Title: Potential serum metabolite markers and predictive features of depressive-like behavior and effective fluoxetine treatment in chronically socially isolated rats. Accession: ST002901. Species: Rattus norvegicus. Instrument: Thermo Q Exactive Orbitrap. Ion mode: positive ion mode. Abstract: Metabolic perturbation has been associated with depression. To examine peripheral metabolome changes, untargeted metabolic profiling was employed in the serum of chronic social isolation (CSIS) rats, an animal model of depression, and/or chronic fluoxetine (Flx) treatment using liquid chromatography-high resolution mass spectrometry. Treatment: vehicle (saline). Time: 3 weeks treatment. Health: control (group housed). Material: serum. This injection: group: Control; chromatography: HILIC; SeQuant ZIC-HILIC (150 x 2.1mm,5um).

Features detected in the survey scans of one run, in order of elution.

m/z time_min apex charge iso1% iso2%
542.3209 11.64 1.7e5 - - -
710.3712 11.64 1.7e5 - - -
546.3520 11.64 1.5e5 - - -
390.9564 11.64 1.2e5 - - -
393.2969 11.64 1.2e5 - - -
148.9352 11.64 6.8e4 - - -
105.0392 11.70 7.6e5 - - -
83.0572 11.70 3.3e5 - - -
273.1667 11.70 7.7e4 - - -
689.9167 11.75 1.6e6 1 18 -
757.9039 11.75 1.1e6 - - -
130.0690 11.75 1.0e6 - - -
825.8914 11.75 9.3e5 - - -
260.0111 11.75 9.3e5 - - -
198.0379 11.75 8.9e5 - - -
220.0197 11.75 8.1e5 - - -
662.3958 11.75 4.1e5 - - -
798.8747 11.75 2.1e5 - - -
662.9039 11.75 1.5e5 - - -
174.0136 11.75 1.4e5 - - -
231.1698 11.80 1.3e6 - - -
365.1047 11.80 3.6e5 - - -
83.0517 11.80 7.3e4 - - -
142.0860 11.80 7.2e4 - - -
64.0180 11.86 7.8e5 - - -
874.9498 11.86 7.2e5 2 87 -
885.9401 11.86 6.7e5 2 81 -
852.9674 11.86 4.6e5 2 75 -
181.0079 11.86 1.2e5 - - -
863.9588 11.91 5.6e5 2 82 -
274.0589 11.91 5.3e5 - - -
255.9774 11.97 9.9e5 - - -
192.0370 11.97 9.7e5 - - -
61.0398 11.97 7.7e5 - - -
213.0842 11.97 4.1e5 - - -
222.1135 11.97 9.5e4 - - -
202.1070 11.97 8.5e4 - - -
73.0840 11.97 5.5e4 - - -
148.0732 12.02 1.6e6 - - -
132.0539 12.02 9.7e5 - - -
102.0548 12.02 8.8e5 - - -
191.0304 12.02 7.1e5 - - -
85.0476 12.02 4.9e5 - - -
67.0417 12.02 3.3e5 - - -
187.9904 12.02 2.5e5 - - -
80.0494 12.02 2.2e5 - - -
132.0562 12.02 2.0e5 - - -
268.9822 12.02 1.4e5 - - -
107.0602 12.02 7.1e4 - - -
117.0657 12.07 1.2e6 - - -
79.0429 12.07 9.3e5 - - -
146.0809 12.07 7.3e5 - - -
77.0425 12.07 5.5e5 - - -
83.0577 12.07 4.7e5 - - -
113.1071 12.07 3.7e5 - - -
168.0487 12.07 2.4e5 - - -
122.0842 12.07 1.8e5 - - -
144.0653 12.07 1.2e5 - - -
126.0547 12.07 9.5e4 - - -
780.5482 12.07 6.1e4 - - -
144.0805 12.07 5.3e4 - - -
120.0653 12.13 1.6e6 1 4 -
74.0963 12.13 1.4e6 - - -
149.0264 12.13 7.3e5 - - -
72.0807 12.13 6.3e5 - - -
88.0755 12.13 5.6e5 - - -
104.0704 12.13 5.5e5 - - -
240.0782 12.13 5.3e5 - - -
166.0860 12.13 4.5e5 1 13 -
167.0562 12.13 3.1e5 - - -
318.0640 12.13 2.9e5 - - -
139.1188 12.13 2.5e5 - - -
518.3206 12.13 2.4e5 1 32 -
239.0133 12.13 1.5e5 - - -
158.1173 12.13 1.4e5 - - -
66.0339 12.13 1.4e5 - - -
124.0999 12.13 1.3e5 - - -
416.1091 12.13 1.3e5 - - -
489.2553 12.13 1.2e5 - - -
126.0217 12.13 1.1e5 - - -
76.0756 12.13 7.1e4 - - -
175.1074 12.13 6.3e4 - - -
282.1176 12.13 6.2e4 - - -
299.1821 12.13 6.0e4 - - -
67.0291 12.13 5.6e4 - - -
122.0790 12.13 3.5e4 - - -
87.0551 12.18 1.2e6 - - -
144.9819 12.18 8.0e5 - - -
277.0375 12.18 7.7e5 - - -
116.0340 12.18 6.9e5 - - -
86.0962 12.18 5.8e5 - - -
304.0483 12.18 5.6e5 - - -
130.0860 12.18 4.7e5 - - -
74.0236 12.18 3.3e5 - - -
154.0205 12.18 2.6e5 - - -
157.0604 12.18 1.8e5 - - -
70.0287 12.18 1.8e5 - - -
345.0747 12.18 1.7e5 - - -
544.3386 12.18 1.7e5 1 37 -
203.1022 12.18 1.2e5 - - -
138.0546 12.18 1.0e5 - - -
566.3201 12.18 7.6e4 - - -
125.0758 12.18 7.0e4 - - -
143.0812 12.18 6.2e4 - - -
251.0995 12.18 5.7e4 - - -
118.0806 12.18 5.3e4 - - -
136.0755 12.18 5.2e4 - - -
110.0269 12.18 4.6e4 - - -
173.0917 12.24 1.6e6 - - -
150.0758 12.24 1.3e6 - - -
127.0863 12.24 6.8e5 - - -
108.0538 12.24 6.8e5 - - -
106.0527 12.24 4.9e5 - - -
189.0866 12.24 1.9e5 - - -
252.1072 12.24 1.5e5 - - -
156.0765 12.24 1.3e5 - - -
176.1027 12.24 1.3e5 - - -
331.1104 12.24 1.3e5 - - -
92.0463 12.24 1.2e5 - - -
336.1906 12.24 1.2e5 - - -
157.0969 12.24 1.2e5 - - -
165.0876 12.24 1.0e5 - - -
553.7759 12.24 1.0e5 - - -
274.0890 12.24 8.5e4 - - -
525.3734 12.24 6.4e4 - - -
215.1249 12.24 6.1e4 - - -
521.3419 12.24 4.7e4 - - -
77.0911 12.24 4.2e4 - - -
815.6959 12.24 4.0e4 - - -
75.0552 12.24 3.3e4 - - -
129.0738 12.24 2.6e4 - - -
234.0967 12.29 1.7e5 - - -
178.0084 12.35 4.4e5 - - -
249.1075 12.35 4.2e5 - - -
183.0189 12.35 1.4e5 - - -
124.0886 12.35 1.1e5 - - -
140.0704 12.35 7.9e4 - - -
120.0903 12.35 2.6e4 - - -
141.1132 12.40 4.9e5 - - -
199.9903 12.40 1.2e5 - - -
133.0315 12.40 5.4e4 - - -
100.0391 12.40 3.9e4 - - -
177.1342 12.40 3.5e4 - - -
127.0500 12.40 2.8e4 - - -
170.1285 12.40 2.3e4 - - -
242.1022 12.40 1.9e4 - - -
103.0864 12.46 5.1e4 - - -
144.9819 12.51 8.4e5 - - -
309.1284 12.51 6.1e5 1 14 -
60.0558 12.51 5.2e5 - - -
164.0915 12.51 5.1e5 - - -
302.2066 12.51 1.9e5 1 20 -
135.0026 12.51 1.7e5 - - -
226.9510 12.51 1.7e5 - - -
310.1124 12.51 1.1e5 - - -
138.0545 12.51 7.6e4 - - -
240.1056 12.51 7.3e4 - - -
291.1179 12.51 7.2e4 - - -
270.9769 12.51 6.3e4 - - -
241.0815 12.51 6.3e4 - - -
99.0551 12.51 5.2e4 - - -
380.2549 12.51 4.8e4 - - -
209.9457 12.51 4.7e4 - - -
292.1019 12.51 4.3e4 - - -
273.1074 12.51 4.3e4 - - -
216.9224 12.51 3.6e4 - - -
783.5695 12.51 3.5e4 - - -
353.0922 12.51 3.1e4 - - -
107.9666 12.51 2.9e4 - - -
273.0816 12.51 2.6e4 - - -
168.0652 12.51 2.6e4 - - -
111.0439 12.51 2.2e4 - - -
406.3280 12.51 2.1e4 - - -
230.2473 12.51 1.9e4 - - -
229.1178 12.57 1.3e6 1 11 -
402.1254 12.57 4.9e5 1 16 9
212.1001 12.57 2.9e5 - - -
860.4703 12.57 2.4e5 1 49 -
375.2017 12.57 7.9e4 - - -
199.1074 12.57 2.1e4 - - -
185.0918 12.57 2.0e4 - - -
112.0392 12.57 1.9e4 - - -
249.0452 12.62 2.3e5 - - -
182.0809 12.62 3.2e4 - - -
141.1131 12.68 4.5e5 1 9 -
188.0550 12.68 4.3e5 - - -
129.1020 12.68 4.0e5 - - -
227.0633 12.68 3.8e5 - - -
113.1071 12.68 2.7e5 - - -
142.0496 12.68 1.9e5 - - -
406.1325 12.68 1.1e5 - - -
519.3236 12.68 2.6e4 - - -
153.1019 12.68 2.4e4 - - -
196.1256 12.68 2.1e4 - - -
70.0651 12.73 1.6e6 1 5 -
74.0963 12.73 1.4e6 - - -
220.0663 12.73 9.1e5 1 5 -
115.0864 12.73 8.1e5 - - -
144.9819 12.73 7.7e5 1 6 -
177.1000 12.73 7.7e5 - - -
146.0809 12.73 6.9e5 - - -
114.0548 12.73 6.5e5 - - -
200.1025 12.73 6.1e5 - - -
84.0806 12.73 6.0e5 - - -
104.0704 12.73 5.4e5 1 6 -
133.0969 12.73 3.9e5 - - -
496.3386 12.73 3.7e5 1 31 -
160.0732 12.73 3.1e5 - - -
86.0598 12.73 3.0e5 - - -
141.0655 12.73 3.0e5 - - -
395.1614 12.73 2.8e5 - - -
271.0479 12.73 2.3e5 - - -
520.3389 12.73 2.1e5 - - -
153.0633 12.73 2.0e5 - - -
130.0972 12.73 1.9e5 - - -
181.0582 12.73 1.7e5 - - -
758.5670 12.73 1.5e5 - - -
79.9897 12.73 1.5e5 - - -
177.0866 12.73 1.2e5 - - -
110.0598 12.73 1.1e5 - - -
782.5669 12.73 9.4e4 - - -
522.3548 12.73 9.1e4 - - -
328.3200 12.73 7.8e4 - - -
228.2681 12.73 5.6e4 - - -
760.5792 12.73 5.4e4 - - -
236.0400 12.73 4.1e4 - - -
121.0839 12.73 3.8e4 - - -
784.5788 12.73 3.7e4 - - -
288.1908 12.73 3.5e4 - - -
366.3356 12.73 3.0e4 - - -
188.0703 12.73 2.9e4 - - -
232.1116 12.73 2.7e4 - - -
212.0947 12.73 2.6e4 - - -
180.1128 12.73 2.5e4 - - -
91.0518 12.73 2.5e4 - - -
119.0602 12.73 2.3e4 - - -
215.1175 12.73 2.1e4 - - -
105.0442 12.73 1.9e4 - - -
165.0099 12.79 2.3e4 - - -
270.0635 12.84 1.6e5 - - -
286.1389 12.84 1.3e5 - - -
191.0659 12.84 1.0e5 - - -
223.1061 12.84 2.6e4 - - -
288.0741 12.89 1.7e5 - - -
401.1732 12.89 1.3e5 - - -
310.0558 12.89 3.6e4 - - -
228.2317 12.89 3.2e4 - - -
113.9633 12.89 2.1e4 - - -
84.0806 12.95 5.8e5 - - -
141.1132 12.95 4.9e5 - - -
270.0998 12.95 4.3e5 - - -
89.0684 12.95 2.0e5 - - -
834.8872 12.95 1.8e5 2 75 -
238.1088 12.95 4.4e4 - - -
83.0716 12.95 3.8e4 - - -
178.0858 12.95 3.1e4 - - -
295.1129 12.95 2.9e4 - - -
149.0707 12.95 2.7e4 - - -
154.0584 12.95 2.6e4 - - -
198.0038 12.95 2.5e4 - - -
80.0368 12.95 2.5e4 - - -
82.0651 12.95 2.5e4 - - -
106.0861 12.95 2.4e4 - - -
140.0816 12.95 2.3e4 - - -
132.0805 12.95 2.1e4 - - -
238.0446 13.01 4.0e5 - - -
138.1023 13.01 3.3e5 1 9 -
266.1591 13.01 1.8e5 - - -
260.0265 13.01 1.6e5 - - -
180.0863 13.01 1.3e5 - - -
425.2109 13.01 1.0e5 - - -
250.0914 13.01 5.6e4 - - -
195.0045 13.01 4.4e4 - - -
140.0104 13.01 4.3e4 - - -
320.1628 13.01 3.5e4 - - -
261.1075 13.01 2.2e4 - - -
118.0903 13.01 2.1e4 - - -
235.0920 13.06 9.7e5 - - -
298.1002 13.06 9.0e5 - - -
144.9819 13.06 8.4e5 - - -
305.1448 13.06 7.4e5 1 12 -
320.0821 13.06 2.1e5 - - -
342.0639 13.06 1.1e5 - - -
268.1020 13.06 8.7e4 - - -
240.1336 13.06 7.8e4 - - -
259.1760 13.06 7.4e4 - - -
259.0917 13.06 7.3e4 - - -
168.0652 13.06 4.0e4 - - -
160.0755 13.06 3.0e4 - - -
210.1120 13.06 2.7e4 - - -
119.0831 13.06 2.3e4 - - -
256.1749 13.06 2.1e4 - - -
100.0788 13.06 2.1e4 - - -
147.9834 13.06 1.8e4 - - -
220.0812 13.12 9.2e4 - - -
215.1022 13.12 7.4e4 - - -
347.2068 13.12 3.7e4 - - -
172.0965 13.12 2.7e4 - - -
112.0391 13.12 2.6e4 - - -
152.1068 13.12 2.1e4 - - -
133.0606 13.17 1.2e5 - - -
128.9505 13.17 3.0e4 - - -
152.9946 13.17 2.0e4 - - -
295.0952 13.23 1.8e5 - - -
243.0944 13.23 4.7e4 - - -
356.3513 13.23 4.3e4 - - -
191.0398 13.23 3.8e4 - - -
241.0288 13.23 3.4e4 - - -
354.9309 13.23 3.3e4 - - -
204.0863 13.23 2.7e4 - - -
243.9411 13.23 2.6e4 - - -
523.3564 13.23 2.3e4 - - -
92.0367 13.23 2.2e4 - - -
139.1228 13.23 2.1e4 - - -
338.3406 13.23 2.0e4 - - -
181.0967 13.23 2.0e4 - - -
120.0653 13.28 6.4e5 - - -
169.0968 13.28 5.2e5 1 9 -
152.0703 13.28 4.1e5 1 8 -
246.0942 13.28 2.3e5 - - -
124.0886 13.28 1.3e5 - - -
134.0598 13.28 7.9e4 - - -
338.1548 13.28 7.1e4 - - -
647.8152 13.28 6.0e4 - - -
151.0863 13.28 5.9e4 - - -
342.3355 13.28 4.9e4 - - -
352.3200 13.28 4.8e4 - - -
251.1848 13.28 3.2e4 - - -
376.3198 13.28 2.8e4 - - -
171.1124 13.28 2.5e4 - - -
111.0439 13.28 2.0e4 - - -
196.0036 13.28 2.0e4 - - -
226.1643 13.28 2.0e4 - - -
84.0806 13.34 5.9e5 - - -
277.0457 13.34 5.1e5 - - -
299.0275 13.34 2.4e5 - - -
126.0217 13.34 1.1e5 - - -
184.1441 13.34 1.0e5 - - -
542.8859 13.34 5.0e4 - - -
81.0471 13.34 4.5e4 - - -
787.6004 13.34 2.7e4 - - -
224.1124 13.39 1.5e5 - - -
206.1019 13.39 9.2e4 - - -
698.3396 13.45 3.5e5 2 73 -
288.1910 13.45 2.2e5 1 17 -
262.1027 13.45 1.2e5 - - -
243.1445 13.45 1.1e5 - - -
302.1339 13.45 6.6e4 - - -
254.1494 13.45 2.9e4 - - -
247.0975 13.45 2.6e4 - - -
201.9906 13.45 2.1e4 - - -
832.5788 13.45 1.9e4 - - -
140.1067 13.45 1.8e4 - - -
582.2920 13.50 8.5e5 2 54 -
266.1590 13.50 2.5e5 - - -
238.1543 13.50 2.2e5 - - -
227.1384 13.50 2.0e5 - - -
135.0026 13.50 1.6e5 - - -
668.3342 13.50 1.1e5 2 57 -
270.9770 13.50 6.6e4 - - -
107.9666 13.50 3.5e4 - - -
290.0862 13.50 3.0e4 - - -
406.3281 13.50 2.6e4 - - -
188.1277 13.50 2.2e4 - - -
181.0079 13.50 2.1e4 - - -
117.1020 13.50 1.9e4 - - -
245.1601 13.56 3.1e4 - - -
181.0281 13.61 2.9e4 - - -
777.3739 13.67 1.0e6 2 80 -
474.2552 13.67 8.5e4 2 41 -
238.0889 13.67 6.0e4 - - -
393.2966 13.67 5.2e4 - - -
189.0729 13.67 3.9e4 - - -
172.1522 13.67 3.5e4 - - -
216.9224 13.67 3.3e4 - - -
219.0971 13.67 2.7e4 - - -
170.1284 13.67 2.7e4 - - -
100.0721 13.67 2.3e4 - - -
154.0588 13.67 2.2e4 - - -
77.0700 13.67 2.2e4 - - -
780.5487 13.67 2.1e4 - - -
145.0970 13.67 1.9e4 - - -
274.1753 13.73 4.1e4 - - -
173.1282 13.73 2.7e4 - - -
132.1016 13.78 1.6e6 - - -
182.0920 13.78 7.1e5 - - -
141.1132 13.78 4.5e5 - - -
124.0886 13.78 1.4e5 - - -
163.0710 13.78 8.2e4 - - -
109.0758 13.78 7.5e4 - - -
305.1235 13.78 7.4e4 - - -
83.0395 13.78 6.6e4 - - -
106.0523 13.78 5.3e4 - - -
88.0505 13.78 5.0e4 - - -
267.1712 13.78 4.9e4 - - -
236.0832 13.78 3.7e4 - - -
130.0609 13.78 2.4e4 - - -
61.0398 13.84 9.3e5 - - -
84.0806 13.84 7.1e5 - - -
146.0808 13.84 4.4e5 - - -
